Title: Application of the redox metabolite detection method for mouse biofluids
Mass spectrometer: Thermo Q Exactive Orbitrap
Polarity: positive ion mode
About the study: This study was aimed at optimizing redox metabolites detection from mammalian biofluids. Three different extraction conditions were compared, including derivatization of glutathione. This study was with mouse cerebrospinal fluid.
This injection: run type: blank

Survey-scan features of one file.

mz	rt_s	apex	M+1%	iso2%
130.159	407	8.9e5	-	-
139.018	408	8.9e4	-	-
169.086	408	2.5e4	-	-
314.146	408	2.5e4	-	-
156.102	410	2.5e4	-	-
170.165	411	3.0e4	-	-
214.191	411	2.5e4	-	-
549.412	411	2.4e4	-	-
193.159	413	2.7e4	-	-
98.984	414	4.1e4	-	-
128.953	416	6.6e5	-	-
344.891	416	4.2e4	-	-
168.138	416	2.6e4	-	-
388.393	419	3.1e4	-	-
261.120	419	3.0e4	-	-
172.097	420	3.3e4	-	-
98.984	423	3.3e4	-	-
158.117	423	2.7e4	-	-
225.196	423	2.6e4	-	-
155.047	423	2.4e4	-	-
128.953	429	6.8e5	-	-
121.040	429	3.7e4	-	-
413.266	429	3.3e4	-	-
157.086	435	2.5e4	-	-
130.159	438	8.4e5	-	-
118.086	438	2.8e4	-	-
186.196	438	2.7e4	-	-
539.163	438	2.7e4	-	-
154.086	438	2.4e4	-	-
98.984	440	3.8e4	-	-
355.284	441	2.7e4	-	-
130.159	444	8.2e5	-	-
98.984	447	3.6e4	-	-
136.062	447	3.3e4	-	-
128.953	449	7.5e5	-	-
493.349	452	4.8e4	30	-
191.128	454	2.5e4	-	-
159.065	457	2.4e4	-	-
130.159	458	9.1e5	-	-
358.979	458	2.5e4	-	-
74.096	460	2.4e6	-	-
115.123	460	5.8e4	-	-
521.381	460	5.2e4	-	-
98.984	460	3.7e4	-	-
270.217	460	2.7e4	-	-
116.016	460	2.4e4	-	-
251.070	463	2.4e4	-	-
114.091	467	5.4e5	-	-
322.909	467	7.0e4	24	-
139.018	469	1.1e5	-	-
321.913	469	2.5e4	-	-
98.984	473	4.1e4	-	-
74.096	475	2.3e6	-	-
98.984	478	4.1e4	-	-
139.018	479	1.2e5	-	-
130.159	481	9.1e5	-	-
277.179	481	2.5e4	-	-
364.136	481	2.4e4	-	-
128.953	482	8.6e5	-	-
760.218	485	2.5e4	-	-
74.096	488	1.7e6	-	-
140.959	490	5.3e4	-	-
125.037	490	2.5e4	-	-
404.858	490	2.5e4	-	-
98.984	491	3.5e4	-	-
362.211	491	3.2e4	-	-
162.076	491	2.6e4	-	-
128.953	493	8.5e5	-	-
422.868	493	3.0e4	-	-
557.246	493	2.4e4	-	-
128.953	497	9.0e5	-	-
139.018	497	1.0e5	-	-
109.101	499	3.0e4	-	-
125.038	502	2.9e4	-	-
759.220	502	2.9e4	-	-
74.096	506	2.8e6	-	-
130.159	506	7.5e5	-	-
186.160	506	3.3e4	-	-
170.117	506	2.7e4	-	-
98.984	508	4.3e4	-	-
250.891	509	2.8e4	-	-
128.953	511	9.6e5	-	-
159.065	512	2.5e4	-	-
130.159	514	7.2e5	-	-
316.188	514	2.9e4	-	-
154.134	514	2.9e4	-	-
614.482	514	2.4e4	-	-
98.984	515	3.6e4	-	-
280.162	518	2.8e4	-	-
139.018	520	1.4e5	-	-
138.055	521	2.6e4	-	-
128.953	524	9.8e5	-	-
366.873	524	2.7e4	-	-
182.024	524	2.4e4	-	-
98.984	526	4.2e4	-	-
128.953	533	9.4e5	2	-
125.038	533	3.3e4	-	-
130.159	536	6.0e5	-	-
139.018	536	1.4e5	-	-
128.953	541	1.0e6	-	-
278.903	546	3.6e4	-	-
125.038	546	2.8e4	-	-
98.984	547	3.8e4	-	-
183.138	547	2.4e4	-	-
185.154	549	3.5e4	-	-
202.933	549	3.0e4	-	-
396.915	550	2.6e4	-	-
155.118	550	2.5e4	-	-
139.018	552	1.4e5	-	-
304.899	553	5.1e4	-	-
400.887	555	4.2e4	-	-
98.984	558	3.5e4	-	-
321.913	558	3.0e4	-	-
210.170	558	2.6e4	-	-
139.018	559	1.4e5	-	-
218.936	559	3.3e4	-	-
382.876	561	3.8e4	-	-
128.953	564	9.4e5	-	-
125.038	565	2.6e4	-	-
170.096	567	5.6e5	-	-
74.096	568	2.6e6	-	-
98.984	568	3.5e4	-	-
128.953	571	1.1e6	-	-
224.185	573	2.4e4	-	-
274.910	574	7.3e4	-	-
292.908	574	2.4e4	-	-
140.126	576	2.6e4	-	-
74.096	577	2.8e6	-	-
114.091	577	5.3e5	-	-
191.128	577	3.0e4	-	-
180.044	579	3.2e4	-	-
130.159	580	4.3e5	-	-
175.112	580	2.7e4	-	-
125.038	582	3.6e4	-	-
539.163	583	2.4e4	-	-
74.096	588	2.5e6	-	-
128.953	591	1.1e6	-	-
139.018	591	1.5e5	-	-
210.196	591	8.7e4	-	-
139.123	592	2.6e5	-	-
141.139	595	2.8e4	-	-
113.107	597	8.9e4	-	-
165.068	597	2.5e4	-	-
184.181	598	5.8e4	-	-
98.984	600	3.6e4	-	-
268.190	600	2.5e4	-	-
74.096	602	2.9e6	-	-
183.149	602	2.5e4	-	-
182.165	604	6.3e4	-	-
308.885	604	5.0e4	-	-
195.974	604	3.4e4	-	-
139.018	609	1.5e5	-	-
111.092	609	6.2e4	-	-
204.087	609	3.0e4	-	-
304.936	609	2.4e4	-	-
238.099	611	3.1e4	-	-
164.067	613	1.3e5	-	-
620.435	613	2.5e4	-	-
203.223	615	3.7e4	-	-
167.154	615	2.8e4	-	-
97.991	617	1.6e5	-	-
141.051	617	9.0e4	-	-
242.914	617	4.0e4	-	-
374.857	617	3.0e4	-	-
125.038	617	2.9e4	-	-
128.953	620	1.1e6	-	-
166.064	620	2.9e4	-	-
664.460	622	2.5e4	-	-
438.378	622	2.4e4	-	-
125.037	626	2.5e4	-	-
139.018	630	1.4e5	-	-
82.014	633	5.5e4	-	-
226.936	635	5.4e4	-	-
183.102	635	2.7e4	-	-
237.196	635	2.6e4	-	-
422.868	635	2.4e4	-	-
128.953	637	1.0e6	-	-
409.183	637	3.0e4	-	-
214.180	637	2.5e4	-	-
140.126	637	2.4e4	-	-
188.129	639	2.4e4	-	-
280.162	639	2.4e4	-	-
124.041	641	3.3e4	-	-
125.038	641	3.3e4	-	-
260.912	644	3.2e4	-	-
759.219	644	2.8e4	-	-
312.167	644	2.8e4	-	-
155.118	644	2.5e4	-	-
79.021	644	2.4e4	-	-
130.159	646	3.4e5	-	-
139.018	646	1.6e5	-	-
340.881	646	3.7e4	-	-
268.103	646	3.0e4	-	-
445.119	646	2.8e4	-	-
136.062	646	2.8e4	-	-
102.055	646	2.5e4	-	-
760.217	646	2.5e4	-	-
396.915	648	2.8e4	-	-
203.143	648	2.5e4	-	-
203.955	650	6.4e4	-	-
123.080	650	2.5e4	-	-
114.091	652	5.3e5	-	-
128.953	655	1.1e6	-	-
197.008	655	4.1e4	-	-
292.908	655	2.5e4	-	-
304.936	655	2.4e4	-	-
268.893	657	7.8e4	-	-
173.153	657	3.3e4	-	-
374.856	659	2.5e4	-	-
620.435	659	2.5e4	-	-
74.096	661	2.1e6	-	-
98.984	661	3.2e4	-	-
122.060	661	3.0e4	-	-
476.394	661	2.4e4	-	-
206.067	663	2.7e4	-	-
190.050	663	2.4e4	-	-
261.121	663	2.4e4	-	-
351.937	666	2.8e4	-	-
280.104	668	3.2e4	-	-
125.038	668	2.8e4	-	-
760.218	668	2.7e4	-	-
251.070	668	2.4e4	-	-
128.953	670	9.9e5	-	-
139.018	672	1.5e5	-	-
268.190	672	2.7e4	-	-
532.383	672	2.5e4	-	-
193.122	674	3.2e4	-	-
252.123	676	2.5e4	-	-
125.037	679	2.6e4	-	-
188.942	679	2.4e4	-	-
215.164	681	3.0e4	-	-
218.936	681	2.7e4	-	-
493.349	681	2.7e4	-	-
217.107	681	2.4e4	-	-
422.868	681	2.4e4	-	-
128.953	683	1.0e6	-	-
125.038	685	2.9e4	-	-
240.142	685	2.4e4	-	-
118.068	685	2.4e4	-	-
139.018	687	1.4e5	-	-
98.984	687	3.9e4	-	-
304.936	690	2.4e4	-	-
220.919	692	3.7e4	-	-
409.182	694	2.5e4	-	-
220.182	696	3.2e4	-	-
181.122	696	2.8e4	-	-
214.180	696	2.5e4	-	-
74.096	698	1.9e6	-	-
128.953	698	9.8e5	-	-
572.487	698	3.8e4	-	-
156.138	698	2.8e4	-	-
136.062	698	2.8e4	-	-
241.154	698	2.6e4	-	-
116.053	698	2.5e4	-	-
280.162	698	2.4e4	-	-
122.006	701	6.4e4	-	-
125.038	701	4.0e4	-	-
210.170	703	2.5e4	-	-
211.169	707	3.6e4	-	-
169.086	707	2.8e4	-	-
327.077	707	2.5e4	-	-
164.920	712	1.6e5	-	-
142.938	712	1.1e5	-	-
144.982	712	7.9e4	-	-
240.956	712	3.3e4	-	-
686.199	712	2.9e4	-	-
260.001	712	2.6e4	-	-
351.937	712	2.5e4	-	-
128.953	714	9.0e5	-	-
204.913	714	6.4e4	-	-
238.888	714	3.2e4	-	-
185.117	714	2.9e4	-	-
204.087	714	2.4e4	-	-
214.180	714	2.4e4	-	-
239.922	716	3.0e4	-	-
223.945	716	2.8e4	-	-
148.025	716	2.8e4	-	-
139.018	718	1.4e5	-	-
224.979	718	2.7e4	-	-
196.105	720	3.1e4	-	-
236.897	722	4.9e4	-	-
178.903	725	3.0e4	-	-
274.944	727	3.7e4	-	-
214.091	731	3.0e4	-	-
422.867	731	2.8e4	-	-
237.169	731	2.6e4	-	-
204.913	731	2.4e4	-	-
400.886	731	2.4e4	-	-
139.018	736	1.5e5	-	-
168.123	736	3.0e4	-	-
186.149	736	2.6e4	-	-
125.038	736	2.6e4	-	-
157.028	736	2.6e4	-	-
195.974	738	3.3e4	-	-
138.091	738	2.7e4	-	-
493.349	738	2.6e4	-	-
155.118	738	2.4e4	-	-
464.143	740	3.2e4	-	-
241.154	740	2.4e4	-	-
280.162	742	2.4e4	-	-
98.984	744	4.1e4	-	-
572.487	744	2.6e4	-	-
332.005	744	2.4e4	-	-
421.321	747	3.5e4	-	-
576.409	747	2.5e4	-	-
128.953	749	1.0e6	-	-
268.190	749	2.8e4	-	-
74.060	753	2.7e4	-	-
125.037	758	3.1e4	-	-
217.107	758	2.4e4	-	-
178.123	758	2.4e4	-	-
237.196	764	3.2e4	-	-
344.891	764	3.2e4	-	-
374.856	766	2.6e4	-	-
396.915	766	2.5e4	-	-
136.950	768	1.5e5	-	-
218.936	771	2.5e4	-	-
128.953	773	1.0e6	-	-
114.091	773	5.3e5	-	-
382.876	773	2.5e4	-	-
170.925	775	2.4e4	-	-
74.096	779	1.8e6	-	-
128.953	779	1.1e6	-	-
170.096	779	6.3e5	-	-
123.040	779	2.6e5	-	-
139.018	779	1.7e5	-	-
195.974	779	4.5e4	-	-
125.038	779	3.4e4	-	-
173.153	779	3.1e4	-	-
545.459	779	2.9e4	-	-
403.305	779	2.8e4	-	-
360.362	779	2.8e4	-	-
155.118	779	2.5e4	-	-
83.060	779	2.5e4	-	-
322.294	779	2.4e4	-	-
241.154	786	2.8e4	-	-
97.991	788	1.6e5	-	-
218.895	788	3.6e4	-	-
251.070	788	3.2e4	-	-
268.190	790	2.6e4	-	-
352.921	790	2.4e4	-	-
237.196	790	2.4e4	-	-
445.119	793	2.9e4	-	-
196.133	793	2.8e4	-	-
252.123	795	2.4e4	-	-
128.953	797	1.0e6	-	-
280.162	797	2.7e4	-	-
316.188	797	2.6e4	-	-
102.055	797	2.6e4	-	-
203.143	797	2.5e4	-	-
183.101	799	2.7e4	-	-
98.984	803	3.6e4	-	-
125.038	806	3.2e4	-	-
493.349	806	2.9e4	-	-
521.380	806	2.5e4	-	-
74.060	806	2.5e4	-	-
292.908	806	2.4e4	-	-
139.018	812	1.3e5	-	-
422.866	812	2.6e4	-	-
142.086	812	2.5e4	-	-
125.038	814	2.7e4	-	-
98.984	817	3.6e4	-	-
304.936	819	3.1e4	-	-
202.933	821	2.8e4	-	-
759.220	821	2.6e4	-	-
186.185	821	2.5e4	-	-
130.933	828	4.2e4	-	-
125.038	828	2.7e4	-	-
137.984	830	5.5e4	-	-
572.487	830	2.4e4	-	-
170.925	832	2.7e4	-	-
380.241	841	2.6e4	-	-
304.936	841	2.6e4	-	-
200.164	842	2.7e4	-	-
139.018	844	1.3e5	-	-
340.881	845	2.8e4	-	-
125.038	845	2.6e4	-	-
98.984	851	4.4e4	-	-
74.096	856	2.4e6	-	-
203.183	857	2.4e4	-	-
74.096	859	1.8e6	-	-
139.018	865	1.1e5	-	-
182.024	865	2.4e4	-	-
125.038	872	3.0e4	-	-
211.952	872	2.6e4	-	-
237.169	877	3.0e4	-	-
139.018	878	1.4e5	-	-
177.112	878	2.5e4	-	-
492.404	878	2.5e4	-	-
128.953	880	9.7e5	-	-
98.984	881	3.3e4	-	-
292.908	886	2.4e4	-	-
128.953	889	1.0e6	-	-
125.037	889	2.8e4	-	-
396.915	891	2.6e4	-	-
98.984	894	3.7e4	-	-
448.363	900	4.3e4	-	-
145.122	901	2.4e4	-	-
74.096	903	1.5e6	-	-
240.142	904	2.7e4	-	-
